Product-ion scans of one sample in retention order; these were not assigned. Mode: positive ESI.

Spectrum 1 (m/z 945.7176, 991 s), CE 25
strong (>30%): 877.729
medium (5-30%): 88.113 597.489
weak (<5%): 575.505 621.485

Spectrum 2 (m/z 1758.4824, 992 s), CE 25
strong (>30%): 877.729 903.744
medium (5-30%): 597.489 621.488 623.503 878.732 904.746
weak (<5%): 100.413 599.508 601.526

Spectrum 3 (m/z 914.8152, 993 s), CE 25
strong (>30%): 78.663 87.649 110.931 111.705 379.541

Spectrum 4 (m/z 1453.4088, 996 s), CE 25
strong (>30%): 84.746 98.257 111.726 206.249 215.723 230.158

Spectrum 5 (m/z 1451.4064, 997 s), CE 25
strong (>30%): 130.050 507.279 600.512 945.784

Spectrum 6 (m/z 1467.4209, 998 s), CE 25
strong (>30%): 309.193 599.506 649.209 955.817

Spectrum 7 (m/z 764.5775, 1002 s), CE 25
strong (>30%): 102.129

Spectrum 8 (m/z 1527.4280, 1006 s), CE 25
strong (>30%): 87.648 87.718 98.264 175.173 280.512 301.522 301.562 853.720

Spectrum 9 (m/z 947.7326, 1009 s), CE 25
strong (>30%): 88.113 879.744
medium (5-30%): 89.116 623.503
weak (<5%): 575.502 577.523 597.491 599.507

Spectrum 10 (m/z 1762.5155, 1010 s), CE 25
strong (>30%): 879.744 905.760
medium (5-30%): 601.522 623.505 880.746 906.763
weak (<5%): 100.637 597.488 625.520

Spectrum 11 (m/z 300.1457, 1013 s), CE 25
strong (>30%): 300.146
weak (<5%): 75.034 81.070 89.060 106.066 133.086 213.185 265.183 265.215 283.185

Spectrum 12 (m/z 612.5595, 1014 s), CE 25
strong (>30%): 239.095 313.274 339.289 355.071 356.073 357.069 577.520
medium (5-30%): 91.058 241.094 285.011 287.008 299.063 301.059 420.995

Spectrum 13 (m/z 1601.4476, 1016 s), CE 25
strong (>30%): 143.215 295.835 301.535 575.407 1526.185
medium (5-30%): 118.233

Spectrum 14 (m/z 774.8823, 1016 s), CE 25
strong (>30%): 774.881
weak (<5%): 86.095 217.861 425.490

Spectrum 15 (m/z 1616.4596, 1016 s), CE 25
strong (>30%): 79.002 98.254 176.503 186.718 300.946 359.876 375.663 739.479 759.084

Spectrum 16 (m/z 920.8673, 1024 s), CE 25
strong (>30%): 88.113

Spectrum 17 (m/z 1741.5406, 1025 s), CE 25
strong (>30%): 881.760 907.776
medium (5-30%): 577.522 599.503 603.537 625.520 855.745 882.765 908.780 933.792
weak (<5%): 97.970 856.748 934.792

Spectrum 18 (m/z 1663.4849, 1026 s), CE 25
strong (>30%): 829.729 855.744
medium (5-30%): 551.505 573.487 577.521 599.504 830.732 856.747

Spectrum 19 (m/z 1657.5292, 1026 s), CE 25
strong (>30%): 551.506 577.522
weak (<5%): 239.237 579.538

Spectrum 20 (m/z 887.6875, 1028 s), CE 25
strong (>30%): 80.949 829.729
medium (5-30%): 551.504 573.489

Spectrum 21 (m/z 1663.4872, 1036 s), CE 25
strong (>30%): 829.729 855.744
medium (5-30%): 551.506 573.488 577.522 599.504 830.732 856.748
weak (<5%): 95.080

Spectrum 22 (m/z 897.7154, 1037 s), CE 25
strong (>30%): 829.729
medium (5-30%): 88.113 551.506 573.487
weak (<5%): 89.116

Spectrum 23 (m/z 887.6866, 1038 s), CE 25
strong (>30%): 80.949 829.728
medium (5-30%): 551.502 573.490

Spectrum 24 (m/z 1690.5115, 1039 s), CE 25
strong (>30%): 829.729 855.745 883.776
medium (5-30%): 551.505 552.509 573.487 579.538 580.540 581.543 599.504 856.749 857.760 881.758 882.768

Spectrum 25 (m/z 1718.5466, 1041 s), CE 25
strong (>30%): 857.760 883.775
medium (5-30%): 579.537 601.520 858.763 884.778
weak (<5%): 98.194 599.504 627.536

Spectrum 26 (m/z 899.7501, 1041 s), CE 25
strong (>30%): 899.749
medium (5-30%): 858.765
weak (<5%): 130.058 213.903 294.359 341.763

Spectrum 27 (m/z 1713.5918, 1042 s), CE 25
strong (>30%): 551.506 577.521 579.537 605.553
medium (5-30%): 95.086 580.541 606.557
weak (<5%): 81.071 83.086 97.102 109.102 239.238 552.509 578.525

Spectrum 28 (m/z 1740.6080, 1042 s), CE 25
strong (>30%): 577.521 579.537 605.553
medium (5-30%): 81.071 83.087 95.086 109.102 265.255 551.506 578.525 580.542 603.537 606.557 607.570

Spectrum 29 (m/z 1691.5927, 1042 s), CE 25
strong (>30%): 551.505 552.509 579.537 580.540 581.543
medium (5-30%): 95.086 239.238 553.512 554.514 582.546 855.743
weak (<5%): 81.071 83.086 109.102

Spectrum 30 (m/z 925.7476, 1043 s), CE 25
strong (>30%): 88.113 857.759
medium (5-30%): 89.116 579.536 601.519
weak (<5%): 551.504 573.486

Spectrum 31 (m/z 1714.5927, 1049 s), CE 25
strong (>30%): 551.505 577.521 579.537 605.553
medium (5-30%): 95.086 578.526 580.540 606.557
weak (<5%): 81.071 83.086 97.102 109.102 239.238 552.510

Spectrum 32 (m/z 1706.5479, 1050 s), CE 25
strong (>30%): 857.759 871.775
medium (5-30%): 579.537 601.520 858.763 872.777
weak (<5%): 95.304 96.861 551.504 573.488 587.502 593.553 615.537

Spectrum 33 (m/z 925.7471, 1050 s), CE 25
strong (>30%): 857.759
medium (5-30%): 88.113 579.536 601.519
weak (<5%): 89.116 573.485

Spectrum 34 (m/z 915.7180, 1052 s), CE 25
strong (>30%): 80.949 857.760
medium (5-30%): 579.538 601.518
weak (<5%): 830.723

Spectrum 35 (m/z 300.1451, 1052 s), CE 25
strong (>30%): 300.145
weak (<5%): 75.034 75.038 89.060 95.086 109.102 133.086 177.164 231.904 265.183 265.216 283.181

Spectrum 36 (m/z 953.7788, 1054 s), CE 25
strong (>30%): 88.113 885.791
medium (5-30%): 89.116 579.537 601.517
weak (<5%): 607.569 629.552

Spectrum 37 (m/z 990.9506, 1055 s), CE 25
strong (>30%): 102.129
medium (5-30%): 127.074
weak (<5%): 85.102

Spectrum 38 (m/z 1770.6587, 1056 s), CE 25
strong (>30%): 579.537 605.553 607.568
medium (5-30%): 95.086 267.270 580.541 606.557 608.572
weak (<5%): 81.071 83.087 85.102 97.102 109.102 633.581

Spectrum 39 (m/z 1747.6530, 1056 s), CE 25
strong (>30%): 579.537 580.540 581.543 607.568 608.572 609.575
medium (5-30%): 95.086 109.102 582.546 610.578 883.776 885.792
weak (<5%): 97.102 267.269

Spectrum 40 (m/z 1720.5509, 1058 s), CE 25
strong (>30%): 855.743 856.748 857.759 885.791 886.794
medium (5-30%): 573.484 579.537 599.504 601.517 629.546 883.772 884.779 911.800 912.801

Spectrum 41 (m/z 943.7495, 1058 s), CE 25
strong (>30%): 80.949 885.792
medium (5-30%): 601.518
weak (<5%): 579.537 607.566 629.545 858.759

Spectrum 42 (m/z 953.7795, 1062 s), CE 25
strong (>30%): 88.113 885.792
medium (5-30%): 89.116 579.538 601.520
weak (<5%): 607.568 629.550

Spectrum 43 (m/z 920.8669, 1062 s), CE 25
strong (>30%): 88.113 605.555 619.569 621.585
medium (5-30%): 81.071 95.086 97.102 109.102 577.519 593.543 607.568 633.585 647.601 649.610

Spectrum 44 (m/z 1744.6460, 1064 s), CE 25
strong (>30%): 579.538 607.569
medium (5-30%): 580.541 608.568 881.763 885.778
weak (<5%): 95.086 97.102 239.237 267.270 879.743 880.745

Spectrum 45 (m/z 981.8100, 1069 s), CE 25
strong (>30%): 88.113 913.824
medium (5-30%): 89.116 607.571 629.550

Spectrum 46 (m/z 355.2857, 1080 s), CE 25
strong (>30%): 95.086 355.285
medium (5-30%): 81.071 83.087 97.102 109.102 111.118 121.102 123.118 141.128 155.144 245.227 263.238 299.261

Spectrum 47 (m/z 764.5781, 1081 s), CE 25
strong (>30%): 102.129

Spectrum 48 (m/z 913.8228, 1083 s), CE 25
strong (>30%): 913.821
medium (5-30%): 607.567 629.553
weak (<5%): 80.949 81.071 109.103 110.922 252.282 337.984 441.942 468.480 628.544 855.748

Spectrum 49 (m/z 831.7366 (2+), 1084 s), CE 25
strong (>30%): 831.735
medium (5-30%): 574.491 575.493
weak (<5%): 78.666 92.412 207.926 276.722 301.558 362.676 551.507 552.511 553.512 573.493 833.586

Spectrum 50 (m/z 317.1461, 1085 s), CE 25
strong (>30%): 102.129
medium (5-30%): 88.113
weak (<5%): 146.018

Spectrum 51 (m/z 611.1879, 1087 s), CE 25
strong (>30%): 355.071 356.072
medium (5-30%): 91.058 167.057 239.096 240.096 282.317 283.320 285.010 286.011 299.063 300.062 419.996 522.591

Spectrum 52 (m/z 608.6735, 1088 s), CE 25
strong (>30%): 282.317 520.584 608.672
medium (5-30%): 538.595
weak (<5%): 268.301 296.332

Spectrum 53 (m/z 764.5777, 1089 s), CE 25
strong (>30%): 102.129
weak (<5%): 301.525

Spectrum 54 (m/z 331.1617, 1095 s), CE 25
strong (>30%): 102.129
weak (<5%): 83.087 98.985 313.274

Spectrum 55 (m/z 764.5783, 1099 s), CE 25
strong (>30%): 102.129

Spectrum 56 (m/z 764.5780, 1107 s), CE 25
strong (>30%): 102.129

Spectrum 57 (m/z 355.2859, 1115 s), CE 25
strong (>30%): 355.285
medium (5-30%): 81.071 83.086 95.086 97.102 109.102 111.118 123.117 155.144 245.228 263.237 266.847 299.261 310.282

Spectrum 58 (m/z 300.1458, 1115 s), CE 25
strong (>30%): 300.146
weak (<5%): 75.034 75.038 80.010 89.060 97.074 133.087 144.827 182.933 265.181 276.875

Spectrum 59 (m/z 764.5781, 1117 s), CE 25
strong (>30%): 102.129

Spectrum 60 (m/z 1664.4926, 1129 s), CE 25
strong (>30%): 829.729 830.732 855.745 856.747 857.759
medium (5-30%): 551.506 573.488 599.503 601.518
weak (<5%): 92.189 95.304 552.506 574.492 579.536

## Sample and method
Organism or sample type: Mus musculus
MS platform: Thermo Q Exactive Plus Orbitrap
Method: positive mode, reversed phase C18
Treatment: normal diet
Genotype: wild type
Time: 16 weeks
Material: liver
Sample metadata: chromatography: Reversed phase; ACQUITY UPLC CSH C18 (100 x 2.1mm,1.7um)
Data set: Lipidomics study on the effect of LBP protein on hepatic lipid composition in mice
